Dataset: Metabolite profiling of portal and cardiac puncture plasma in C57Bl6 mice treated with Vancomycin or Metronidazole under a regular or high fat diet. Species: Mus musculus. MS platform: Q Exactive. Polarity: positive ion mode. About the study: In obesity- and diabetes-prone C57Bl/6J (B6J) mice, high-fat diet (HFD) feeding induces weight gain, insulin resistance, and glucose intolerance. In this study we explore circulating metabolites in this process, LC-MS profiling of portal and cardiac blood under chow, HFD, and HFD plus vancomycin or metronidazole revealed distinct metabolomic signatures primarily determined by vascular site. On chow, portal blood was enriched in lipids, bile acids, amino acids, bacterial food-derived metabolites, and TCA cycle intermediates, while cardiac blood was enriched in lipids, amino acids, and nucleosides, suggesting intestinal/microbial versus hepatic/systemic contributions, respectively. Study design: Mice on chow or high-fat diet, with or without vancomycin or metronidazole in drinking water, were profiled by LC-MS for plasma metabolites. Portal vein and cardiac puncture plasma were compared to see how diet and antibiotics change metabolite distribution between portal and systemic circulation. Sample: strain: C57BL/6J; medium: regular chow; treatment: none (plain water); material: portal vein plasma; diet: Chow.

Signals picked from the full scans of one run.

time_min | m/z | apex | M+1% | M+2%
1.87 | 259.152 | 9.9e7 | 13 | 1
1.87 | 241.142 | 2.2e7 | 13 | 2
1.87 | 460.213 | 5.1e6 | 25 | -
1.87 | 336.235 | 5.0e6 | 18 | -
1.87 | 276.178 | 8.7e6 | 13 | -
1.88 | 216.122 | 3.2e7 | 12 | -
1.88 | 199.095 | 2.4e7 | 9 | -
1.88 | 265.002 | 1.3e7 | - | -
1.88 | 173.080 | 4.6e6 | 11 | -
1.88 | 201.111 | 6.6e6 | 16 | -
1.88 | 327.175 | 5.7e6 | 15 | -
1.89 | 287.183 | 2.3e8 | 16 | 2
1.89 | 185.080 | 1.2e7 | 11 | -
1.89 | 322.220 | 9.4e6 | 14 | -
1.89 | 159.064 | 6.5e6 | 12 | -
1.89 | 202.106 | 9.3e7 | 9 | 1
1.89 | 305.193 | 2.7e7 | 15 | 2
1.90 | 225.111 | 1.1e7 | 13 | -
1.90 | 243.121 | 9.4e6 | 16 | 14
1.90 | 245.137 | 1.9e8 | 13 | 1
1.90 | 227.126 | 1.2e8 | 12 | 1
1.90 | 262.163 | 2.9e7 | 13 | 1
1.90 | 260.147 | 5.5e6 | 17 | -
1.91 | 123.080 | 3.8e7 | 9 | -
1.91 | 187.095 | 1.6e8 | 9 | 1
1.91 | 169.085 | 8.0e7 | 9 | -
1.91 | 151.074 | 4.2e7 | 10 | 1
1.91 | 204.122 | 4.2e7 | 10 | 1
1.91 | 291.178 | 9.7e6 | 18 | -
1.91 | 141.090 | 7.9e6 | - | -
1.91 | 308.277 | 5.9e6 | 19 | -
1.91 | 291.251 | 4.7e6 | 18 | -
1.91 | 213.111 | 6.2e7 | 11 | 1
1.91 | 230.137 | 1.9e7 | 10 | -
1.91 | 308.204 | 6.5e6 | 16 | -
1.91 | 195.101 | 4.5e6 | 16 | -
1.92 | 231.121 | 3.7e7 | 11 | 1
1.92 | 372.125 | 1.6e7 | 17 | 4
1.92 | 277.162 | 6.0e6 | 15 | -
1.92 | 335.276 | 5.5e6 | 17 | -
1.92 | 177.090 | 4.5e6 | 12 | -
1.92 | 217.106 | 1.6e7 | 11 | -
1.92 | 352.303 | 1.4e7 | 20 | 3
1.92 | 396.329 | 1.4e7 | 23 | -
1.93 | 407.276 | 4.8e6 | 28 | -
1.93 | 686.463 | 5.6e7 | 39 | 9
1.93 | 424.303 | 1.3e7 | 27 | 4
1.93 | 228.194 | 1.2e7 | 14 | -
1.93 | 279.091 | 7.8e6 | 17 | -
1.93 | 440.355 | 5.8e6 | 25 | 5
1.93 | 389.266 | 4.2e6 | 26 | -
1.94 | 426.318 | 1.6e7 | 23 | 4
1.94 | 373.271 | 5.4e6 | 25 | -
1.97 | 188.065 | 1.1e7 | - | -
1.99 | 199.045 | 4.2e6 | - | -
1.99 | 156.039 | 4.0e6 | 6 | -
2.31 | 352.303 | 1.0e7 | 18 | 2
2.31 | 169.085 | 6.8e6 | - | -
2.31 | 228.194 | 3.4e7 | 13 | 1
2.31 | 173.116 | 4.3e6 | 11 | -
2.31 | 214.179 | 8.9e6 | 12 | -
2.33 | 188.065 | 2.5e7 | 7 | 1
2.33 | 279.091 | 1.8e7 | 19 | 2
2.33 | 156.039 | 6.3e6 | 5 | -
2.33 | 231.071 | 4.4e7 | 7 | -
2.33 | 199.045 | 7.1e6 | 7 | -
2.33 | 615.427 | 4.2e6 | 36 | 7
2.36 | 396.329 | 1.6e7 | 21 | 3
2.37 | 424.303 | 1.5e7 | 27 | 3
2.37 | 389.266 | 4.2e6 | 26 | -
2.37 | 353.245 | 4.1e6 | 25 | 3
2.40 | 171.148 | 5.6e6 | 9 | -
2.46 | 426.318 | 5.6e6 | 26 | 4
2.50 | 287.194 | 1.1e7 | - | -
2.52 | 258.058 | 4.3e6 | - | -
2.68 | 440.355 | 8.5e6 | 24 | -
2.83 | 127.049 | 6.4e6 | - | -
2.96 | 220.116 | 6.2e6 | - | -
2.99 | 113.034 | 7.1e6 | - | -
3.08 | 426.318 | 1.6e7 | 27 | -
3.08 | 373.271 | 4.1e6 | 25 | -
3.24 | 686.463 | 2.4e7 | 39 | 9
3.27 | 484.381 | 6.7e6 | 26 | -
3.35 | 124.086 | 4.1e6 | 7 | -
3.38 | 616.171 | 1.2e7 | 39 | -
3.38 | 669.174 | 9.9e6 | 40 | 33
3.61 | 159.050 | 9.1e6 | - | -
3.72 | 123.055 | 6.7e7 | 6 | -
3.81 | 153.040 | 4.7e6 | 5 | -
3.85 | 151.096 | 4.2e6 | - | -
3.86 | 528.408 | 8.3e6 | 29 | -
4.11 | 133.060 | 2.1e7 | - | -
4.12 | 90.054 | 6.6e6 | - | -
4.13 | 133.060 | 3.8e7 | 0 | 1
4.13 | 115.050 | 2.5e7 | 4 | -
4.13 | 658.468 | 4.3e6 | 36 | 9
4.15 | 572.433 | 1.1e7 | - | -
4.15 | 90.054 | 6.1e6 | - | -
4.16 | 475.834 | 9.2e6 | 10 | 98
4.23 | 195.122 | 8.5e6 | - | -
4.23 | 245.075 | 6.9e6 | 9 | 1
4.33 | 153.065 | 5.1e6 | 8 | 1
4.37 | 244.062 | 4.2e6 | 10 | 4
4.41 | 616.458 | 5.5e6 | 34 | -
4.46 | 93.036 | 4.3e6 | - | -
4.47 | 93.036 | 3.9e6 | - | -
4.64 | 81.016 | 1.0e7 | - | -
4.64 | 79.021 | 3.6e8 | - | -
4.64 | 157.034 | 6.8e6 | - | -
4.65 | 79.021 | 1.4e9 | - | -
4.65 | 80.020 | 1.7e7 | - | -
4.67 | 79.021 | 3.1e9 | - | -
4.68 | 81.016 | 1.7e8 | - | -
4.68 | 80.020 | 2.6e7 | - | -
4.69 | 533.322 | 3.8e6 | 48 | -
4.70 | 480.275 | 5.6e6 | 41 | -
4.71 | 158.034 | 6.6e6 | - | -
4.71 | 120.047 | 4.4e6 | - | -
4.71 | 159.030 | 4.1e7 | 6 | -
4.72 | 74.096 | 6.0e6 | - | -
4.73 | 79.021 | 4.0e9 | 2 | 5
4.73 | 157.034 | 4.5e8 | 4 | -
4.73 | 80.020 | 3.6e7 | - | -
4.74 | 79.021 | 3.7e9 | 3 | 6
4.76 | 81.017 | 2.0e8 | - | -
4.76 | 239.147 | 4.1e6 | - | -
4.77 | 80.020 | 3.4e7 | - | -
4.77 | 82.020 | 4.7e6 | - | -
4.80 | 79.021 | 3.8e9 | - | -
4.80 | 120.047 | 5.2e6 | - | -
4.80 | 80.020 | 3.3e7 | - | -
4.81 | 81.016 | 1.8e8 | - | -
4.83 | 80.020 | 2.7e7 | - | -
4.84 | 79.021 | 3.3e9 | - | -
4.85 | 159.030 | 2.4e7 | - | -
4.86 | 81.016 | 1.5e8 | - | -
4.86 | 80.020 | 2.7e7 | - | -
4.87 | 137.045 | 2.0e7 | 8 | -
4.89 | 79.021 | 2.3e9 | - | -
4.91 | 137.045 | 2.4e7 | - | -
4.92 | 79.021 | 2.0e9 | - | -
4.93 | 81.016 | 9.7e7 | - | -
4.93 | 180.086 | 6.6e6 | - | -
4.94 | 198.096 | 1.7e7 | - | -
4.94 | 533.323 | 7.0e6 | 36 | -
4.96 | 80.020 | 1.1e7 | - | -
4.97 | 79.021 | 1.1e9 | - | -
4.97 | 203.051 | 3.1e7 | 7 | 2
4.98 | 153.065 | 4.1e7 | - | -
4.98 | 137.045 | 9.6e6 | - | -
5.00 | 81.016 | 5.0e7 | - | -
5.01 | 79.021 | 7.7e8 | - | -
5.01 | 627.529 | 1.3e7 | 42 | -
5.02 | 81.016 | 3.8e7 | - | -
5.05 | 81.016 | 3.0e7 | - | -
5.07 | 79.021 | 5.6e8 | - | -
5.08 | 80.020 | 4.3e6 | - | -
5.08 | 79.021 | 4.8e8 | - | -
5.09 | 157.034 | 5.5e6 | - | -
5.11 | 81.016 | 2.1e7 | - | -
5.15 | 79.021 | 3.5e8 | 2 | -
5.17 | 203.051 | 5.7e6 | 7 | 1
5.17 | 300.199 | 6.8e6 | 12 | -
5.18 | 80.024 | 7.1e6 | - | -
5.18 | 79.021 | 2.7e8 | 2 | -
5.19 | 79.021 | 3.1e8 | 2 | -
5.26 | 81.016 | 1.1e7 | - | -
5.30 | 79.021 | 1.9e8 | - | -
5.33 | 81.016 | 8.8e6 | - | -
5.35 | 79.021 | 1.7e8 | - | -
5.36 | 79.021 | 1.6e8 | - | -
5.41 | 79.021 | 1.5e8 | - | -
5.43 | 201.983 | 5.3e6 | 3 | 2
5.45 | 79.021 | 1.3e8 | - | -
5.45 | 79.021 | 1.2e8 | - | -
5.48 | 79.021 | 1.2e8 | - | -
5.49 | 776.551 | 4.9e6 | 47 | -
5.49 | 214.088 | 1.8e7 | - | -
5.53 | 748.520 | 6.2e6 | 46 | -
5.53 | 79.021 | 9.7e7 | - | -
5.53 | 344.225 | 1.2e7 | 15 | -
5.56 | 326.375 | 2.1e7 | 23 | 3
5.57 | 385.086 | 6.9e6 | 18 | 9
5.57 | 768.546 | 4.0e6 | 47 | 14
5.58 | 764.515 | 7.0e6 | 47 | -
5.61 | 360.360 | 5.6e6 | 26 | 3
5.62 | 298.344 | 6.4e6 | 21 | 2
5.62 | 81.017 | 4.2e6 | - | -
5.63 | 79.021 | 7.7e7 | - | -
5.64 | 744.547 | 4.7e6 | 49 | 16
5.65 | 81.017 | 3.9e6 | - | -
5.65 | 332.328 | 2.5e7 | 24 | 3
5.71 | 79.021 | 7.2e7 | - | -
5.71 | 494.209 | 1.3e7 | 27 | 3
5.71 | 304.297 | 5.0e6 | 22 | -
5.76 | 79.021 | 7.1e7 | - | -
5.78 | 79.021 | 6.6e7 | - | -
5.84 | 388.251 | 1.4e7 | 16 | 3
5.84 | 79.021 | 6.4e7 | - | -
5.88 | 74.096 | 3.9e6 | - | -
